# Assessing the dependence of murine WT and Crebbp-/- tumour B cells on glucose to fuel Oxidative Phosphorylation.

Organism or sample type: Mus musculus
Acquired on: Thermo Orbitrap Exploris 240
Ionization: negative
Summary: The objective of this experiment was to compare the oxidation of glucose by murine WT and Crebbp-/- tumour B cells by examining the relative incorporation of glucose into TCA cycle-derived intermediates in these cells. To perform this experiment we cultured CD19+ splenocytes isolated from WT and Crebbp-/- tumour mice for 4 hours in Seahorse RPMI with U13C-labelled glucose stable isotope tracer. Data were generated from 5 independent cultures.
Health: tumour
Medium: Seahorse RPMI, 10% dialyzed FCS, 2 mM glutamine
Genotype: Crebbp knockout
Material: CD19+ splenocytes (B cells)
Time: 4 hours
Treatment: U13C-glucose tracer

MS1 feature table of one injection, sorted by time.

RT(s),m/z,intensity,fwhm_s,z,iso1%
80,339.327,1.5e5,16,-,-
80,853.580,1.5e5,14,-,-
80,780.580,1.3e5,22,-,-
80,896.601,1.2e5,19,-,-
80,258.240,1.1e5,9,-,-
80,224.028,9.1e4,20,-,-
80,88.061,8.9e4,16,-,-
80,93.842,7.7e4,9,-,-
80,355.266,7.4e4,13,-,-
80,91.063,7.3e4,13,-,-
81,223.028,6.1e5,21,-,-
81,375.311,6.0e5,15,-,-
81,776.560,5.3e5,18,-,-
81,199.170,5.1e5,9,-,-
81,403.306,2.8e5,13,-,-
81,824.584,2.8e5,13,-,-
81,840.540,2.6e5,14,1,53
81,255.289,1.9e5,11,-,-
81,373.277,1.9e5,16,-,-
81,806.555,1.6e5,10,-,-
81,240.059,1.6e5,16,-,-
81,390.286,1.4e5,15,-,-
81,431.338,1.4e5,15,-,-
81,879.595,1.3e5,20,1,76
81,277.145,1.2e5,14,-,-
81,269.140,1.2e5,7,-,-
81,698.513,1.1e5,20,-,-
81,280.237,1.1e5,9,-,-
81,778.558,1.0e5,10,-,-
81,890.560,9.9e4,17,-,-
81,401.088,9.6e4,6,-,-
82,847.591,7.4e5,21,1,35
82,73.030,6.2e5,76,-,-
82,70.816,5.1e5,17,-,-
82,873.597,2.6e5,11,-,-
82,401.291,2.3e5,15,-,-
82,712.578,1.8e5,14,-,-
82,371.280,1.4e5,14,-,-
82,213.150,1.2e5,19,-,-
82,401.327,1.2e5,13,-,-
82,224.057,1.1e5,13,-,-
82,349.276,1.0e5,10,-,-
82,155.108,9.9e4,19,-,-
82,91.287,9.3e4,16,-,-
83,795.557,4.9e5,20,1,36
83,828.576,3.5e5,17,-,-
83,659.547,2.3e5,12,1,59
83,728.560,2.2e5,13,-,-
83,686.547,2.2e5,13,-,-
83,817.543,1.9e5,17,-,-
83,373.296,1.9e5,11,-,-
83,373.260,1.8e5,11,-,-
83,233.155,1.6e5,14,-,-
83,241.057,1.5e5,14,-,-
83,315.254,1.3e5,9,-,-
83,509.288,1.1e5,12,-,-
83,457.226,9.7e4,10,-,-
83,71.067,9.7e4,16,-,-
83,362.267,9.4e4,9,-,-
83,223.134,9.3e4,14,-,-
83,221.155,9.3e4,20,-,-
83,253.145,9.2e4,7,-,-
84,283.274,6.9e5,12,-,-
84,279.124,5.7e5,13,1,18
84,667.532,5.7e5,15,1,48
84,807.595,4.9e5,20,1,36
84,687.578,3.8e5,11,1,52
84,694.568,3.7e5,13,-,-
84,171.139,3.5e5,12,-,-
84,804.576,3.1e5,19,-,-
84,389.291,2.7e5,16,-,-
84,741.606,2.4e5,12,-,-
84,358.304,2.2e5,17,-,-
84,715.609,2.0e5,11,-,-
84,755.570,1.8e5,20,-,-
84,666.536,1.7e5,14,-,-
84,342.135,1.6e5,18,-,-
84,226.929,1.4e5,20,-,-
84,385.178,1.4e5,13,-,-
84,703.548,1.3e5,19,-,-
84,404.310,1.3e5,9,-,-
84,145.051,1.2e5,17,-,-
84,70.816,1.2e5,17,-,-
84,356.281,1.1e5,8,-,-
84,211.134,1.0e5,10,-,-
84,895.590,1.0e5,10,-,-
84,300.026,9.3e4,28,-,-
84,227.205,7.2e4,7,-,-
85,713.574,6.2e5,14,1,49
85,723.595,5.9e5,14,1,47
85,797.566,5.7e5,18,1,33
85,414.200,3.1e5,13,-,-
85,365.246,2.5e5,13,1,24
85,270.252,2.5e5,17,-,-
85,417.322,2.0e5,15,1,42
85,726.545,1.9e5,22,-,-
85,376.315,1.7e5,13,-,-
85,375.275,1.7e5,11,-,-
85,284.259,1.7e5,16,-,-
85,524.299,1.5e5,13,-,-
85,524.278,1.1e5,6,-,-
85,671.466,1.1e5,5,-,-
85,673.482,1.1e5,24,-,-
85,384.312,1.0e5,11,-,-
85,831.594,1.0e5,21,-,-
85,330.171,7.5e4,12,-,-
85,740.610,6.6e4,6,-,-
86,393.278,7.7e5,14,1,21
86,685.543,5.0e5,12,-,-
86,829.579,1.9e5,17,-,-
86,684.547,1.9e5,10,-,-
86,418.317,1.5e5,13,-,-
86,599.320,1.4e5,11,-,-
86,169.123,1.3e5,16,-,-
86,199.134,1.1e5,17,-,-
86,119.035,9.1e4,10,-,-
86,247.137,8.5e4,18,-,-
86,176.010,7.0e4,10,-,-
87,823.581,6.6e5,20,-,-
87,480.310,4.5e5,11,-,-
87,437.267,3.6e5,11,-,-
87,255.247,2.7e5,13,-,-
87,872.601,2.4e5,17,-,-
87,280.062,2.2e5,13,-,-
87,871.654,2.0e5,16,1,58
87,283.282,1.9e5,12,-,-
87,372.275,1.6e5,9,-,-
87,255.253,1.6e5,8,-,-
87,401.308,1.6e5,17,-,-
87,722.599,1.3e5,13,-,-
87,314.140,9.9e4,8,-,-
88,261.113,8.9e4,7,-,-
88,462.299,8.4e4,7,-,-
88,761.546,7.3e4,7,-,-
89,582.341,6.5e5,10,1,35
89,436.283,2.6e5,9,-,-
89,438.299,2.6e5,7,-,-
89,149.010,2.1e5,8,-,-
89,185.118,2.0e5,13,-,-
89,206.163,1.3e5,16,-,-
89,97.030,1.1e5,22,-,-
89,481.247,1.1e5,11,-,-
89,604.326,9.5e4,5,-,-
89,177.092,9.4e4,9,-,-
89,452.278,3.8e5,9,1,22
89,166.040,2.8e5,8,-,-
89,464.315,2.5e5,9,-,-
89,239.112,1.2e5,12,-,-
89,189.140,9.3e4,6,-,-
89,210.012,8.0e4,27,-,-
89,880.606,7.7e4,8,-,-
89,463.283,7.3e4,7,-,-
89,150.112,6.5e4,6,-,-
90,143.108,4.4e5,6,-,-
90,460.328,2.9e5,8,1,27
90,242.176,2.1e5,5,-,-
90,435.252,1.9e5,8,-,-
90,540.331,1.6e5,8,-,-
90,325.156,1.5e5,8,-,-
90,478.294,1.5e5,7,-,-
90,481.313,1.4e5,9,-,-
90,568.362,1.1e5,7,-,-
90,127.040,8.8e4,32,-,-
90,438.271,8.7e4,6,-,-
90,262.145,5.7e4,5,-,-
91,409.236,6.2e5,8,1,19
91,570.341,5.0e5,9,1,24
91,542.346,2.6e5,8,1,33
91,542.310,1.6e5,6,-,-
91,208.098,9.6e4,12,-,-
92,482.255,3.9e5,10,-,-
92,445.259,1.6e5,5,-,-
92,129.092,1.6e5,23,-,-
92,307.166,1.2e5,28,-,-
92,194.119,1.1e5,14,-,-
92,494.325,9.7e4,5,-,-
93,341.281,3.0e5,4,-,-
93,386.182,2.4e5,16,-,-
93,269.103,2.1e5,5,-,-
93,105.038,2.1e5,17,-,-
93,127.076,1.2e5,31,-,-
93,528.294,6.7e4,4,-,-
93,240.143,5.7e4,9,-,-
94,115.076,6.2e5,5,-,-
94,241.144,2.7e5,4,-,-
94,241.072,2.5e5,6,-,-
94,344.150,1.7e5,5,-,-
94,225.077,1.6e5,6,-,-
94,254.103,1.4e5,6,-,-
94,239.093,1.3e5,9,-,-
94,241.108,1.0e5,6,-,-
94,169.087,9.4e4,10,-,-
94,227.129,9.1e4,15,-,-
94,243.160,8.9e4,4,-,-
94,79.957,8.7e4,6,-,-
94,201.113,8.6e4,10,-,-
94,317.124,8.4e4,6,-,-
94,213.113,7.7e4,8,-,-
94,270.098,6.5e4,6,-,-
94,125.024,5.0e4,19,-,-
95,129.056,5.0e5,5,-,-
95,171.066,4.1e5,14,-,-
95,296.114,3.4e5,4,-,-
95,101.061,3.4e5,6,-,-
95,157.051,3.2e5,20,-,-
95,226.109,3.0e5,6,-,-
95,199.098,2.7e5,9,-,-
95,417.228,2.5e5,5,-,-
95,541.391,2.5e5,5,1,45
95,227.092,2.4e5,17,-,-
95,187.098,2.2e5,6,-,-
95,209.046,2.2e5,6,-,-
95,217.108,2.1e5,4,-,-
95,199.061,2.1e5,6,-,-
95,170.082,2.1e5,5,-,-
95,213.077,2.0e5,6,-,-
95,156.067,1.9e5,9,-,-
95,224.093,1.8e5,5,-,-
95,482.756,1.7e5,12,-,-
95,312.145,1.5e5,7,-,-
95,181.062,1.5e5,7,-,-
95,157.087,1.4e5,8,-,-
95,271.119,1.2e5,5,-,-
95,197.082,1.0e5,27,-,-
95,210.077,9.9e4,7,-,-
95,468.239,8.8e4,9,-,-
95,229.108,8.3e4,5,-,-
95,277.108,8.3e4,5,-,-
95,324.145,8.3e4,6,-,-
95,211.061,7.7e4,4,-,-
95,231.087,7.7e4,7,-,-
95,167.053,7.3e4,7,-,-
95,198.077,7.2e4,17,-,-
95,182.046,6.2e4,12,-,-
95,271.082,6.0e4,9,-,-
95,255.088,5.4e4,15,-,-
95,196.098,5.3e4,7,-,-
95,155.071,4.9e4,25,-,-
96,184.080,3.9e5,5,-,-
96,311.114,3.5e5,7,-,-
96,201.077,2.8e5,14,-,-
96,243.087,2.6e5,15,-,-
96,215.092,2.2e5,16,-,-
96,185.046,2.2e5,10,-,-
96,205.064,1.7e5,10,-,-
96,282.098,1.7e5,6,-,-
96,136.991,1.7e5,28,-,-
96,166.052,1.3e5,6,-,-
96,113.061,1.2e5,26,-,-
96,513.359,1.1e5,6,-,-
96,240.124,1.0e5,5,-,-
96,179.035,1.0e5,16,-,-
96,313.129,9.5e4,5,-,-
96,257.103,8.5e4,11,-,-
96,173.082,8.2e4,19,-,-
96,245.103,7.4e4,8,-,-
96,211.098,6.3e4,7,-,-
96,178.054,5.9e4,9,-,-
97,184.062,4.7e5,18,-,-
97,394.170,4.3e5,12,1,20
97,140.072,3.4e5,18,-,-
97,372.126,1.1e5,22,-,-
97,522.201,6.0e4,6,-,-
97,605.258,5.4e4,20,-,-
98,116.929,3.6e5,4,-,-
98,244.119,3.2e5,10,1,13
98,187.061,2.8e5,13,-,-
98,215.056,2.5e5,18,-,-
98,229.072,1.6e5,20,-,-
98,143.916,1.2e5,5,-,-
98,329.124,1.1e5,13,-,-
98,240.088,8.7e4,14,-,-
98,203.056,8.6e4,15,-,-
98,172.061,7.4e4,14,-,-
98,175.061,7.0e4,13,-,-
98,167.071,4.4e4,34,-,-
99,139.007,4.2e5,31,-,-
99,173.046,3.0e5,17,-,-
99,207.066,1.5e5,11,-,-
99,167.108,9.8e4,22,-,-
99,242.103,9.5e4,16,-,-
99,188.093,9.4e4,13,-,-
99,90.971,8.1e4,16,-,-
99,166.059,7.5e4,22,-,-
99,328.140,6.0e4,7,-,-
99,201.041,5.7e4,17,-,-
99,217.072,5.4e4,9,-,-
99,207.114,5.0e4,13,-,-
100,147.030,1.2e5,18,-,-
100,119.035,1.0e5,19,-,-
100,174.077,7.0e4,12,-,-
100,127.051,6.0e4,26,-,-
100,87.020,4.7e4,57,-,-
100,723.479,4.2e4,9,-,-
100,189.077,1.1e5,16,-,-
100,82.961,1.0e5,28,-,-
100,98.967,8.0e4,23,-,-
100,102.020,4.7e4,16,-,-
100,172.993,4.2e4,18,-,-
100,72.993,3.9e4,26,-,-
101,102.056,1.9e5,33,-,-
101,74.025,1.9e5,28,-,-
101,79.957,1.3e5,29,-,-
101,164.035,8.0e4,19,-,-
101,184.109,7.6e4,19,-,-
102,380.186,5.6e4,15,-,-
102,301.023,4.1e4,13,-,-
102,537.212,4.0e4,7,-,-
103,210.077,3.9e4,6,-,-
104,133.051,1.3e5,19,-,-
104,308.057,8.5e4,15,-,-
105,377.142,7.2e5,44,1,14
105,632.256,1.6e5,32,1,27
105,118.051,9.7e4,17,-,-
105,255.226,6.6e4,7,-,-
105,191.035,6.4e4,21,-,-
105,130.051,5.5e4,27,-,-
105,350.095,4.5e4,27,-,-
105,268.071,4.3e4,12,-,-
105,80.917,4.0e4,53,-,-
105,257.067,3.9e4,10,-,-
105,99.028,3.9e4,48,-,-
106,421.168,1.7e5,43,-,-
106,505.151,5.5e4,37,-,-
106,654.238,4.0e4,12,-,-
107,170.997,7.2e5,28,1,4
107,73.030,6.0e5,25,1,6
107,206.047,4.6e5,44,-,-
107,97.041,5.2e4,56,-,-
107,135.030,4.8e4,17,-,-
108,355.098,2.6e5,40,-,-
108,93.001,1.1e5,45,-,-
108,178.051,9.0e4,11,-,-
109,399.124,6.6e4,17,-,-
109,527.133,4.2e4,8,-,-
110,250.037,1.6e5,45,-,-
110,379.138,7.0e4,39,-,-
110,884.537,4.3e4,38,-,-
112,255.242,3.8e4,8,-,-
112,298.047,4.8e4,58,-,-
113,183.078,1.4e5,5,-,-
113,861.549,3.9e4,27,-,-
114,556.326,3.1e5,5,-,-
114,106.041,2.5e5,5,-,-
114,584.357,1.8e5,6,1,44
114,83.025,8.8e4,9,-,-
114,255.226,5.0e4,12,-,-
114,357.047,4.6e4,33,-,-
114,717.527,4.1e4,9,-,-
114,807.501,3.8e4,27,-,-
115,160.062,4.1e4,20,-,-
115,107.050,3.7e4,43,-,-
116,93.035,4.5e5,27,-,-
116,430.993,4.1e4,53,-,-
117,834.529,3.2e5,53,-,-
117,165.058,1.2e5,12,-,-
117,92.022,8.9e4,25,-,-
117,395.090,4.0e4,40,-,-
118,272.019,1.0e5,42,-,-
118,312.011,7.3e4,17,-,-
119,448.364,8.3e4,17,-,-
119,94.038,4.4e4,13,-,-
119,259.073,3.9e4,17,-,-
120,92.025,6.4e4,25,-,-
120,238.095,4.1e4,29,-,-
121,239.023,4.5e4,30,-,-
122,200.119,4.8e5,5,-,-
122,787.533,9.8e4,49,-,-
122,858.522,5.5e4,43,-,-
122,339.254,3.9e4,24,-,-
122,633.259,3.7e4,9,-,-
123,220.062,1.1e5,29,-,-
123,290.029,8.4e4,39,-,-
123,220.936,3.7e4,24,-,-
124,810.530,1.2e5,52,-,-
124,527.133,4.2e4,18,-,-
124,168.082,4.2e4,38,-,-
124,226.929,3.7e4,19,-,-
125,789.548,5.1e4,32,-,-
125,166.066,4.8e4,27,-,-
125,448.179,4.8e4,45,-,-
126,149.108,6.4e5,6,-,-
126,172.958,1.0e5,27,-,-
126,122.968,3.9e4,33,-,-
127,115.004,4.1e5,11,-,-
127,74.025,1.6e5,29,-,-
127,165.058,1.3e5,6,-,-
127,839.564,5.5e4,49,-,-
128,811.533,6.8e4,39,1,63
129,89.043,6.7e5,76,-,-
129,836.543,1.0e5,41,1,50
129,806.498,6.4e4,38,-,-
130,786.529,2.2e5,48,-,-
130,301.023,3.7e4,13,-,-
131,106.041,2.0e5,6,-,-
131,255.230,7.6e4,30,-,-
131,91.030,4.8e4,21,-,-
132,103.999,3.1e5,61,-,-
132,75.000,9.9e4,8,-,-
132,79.957,8.1e4,16,-,-
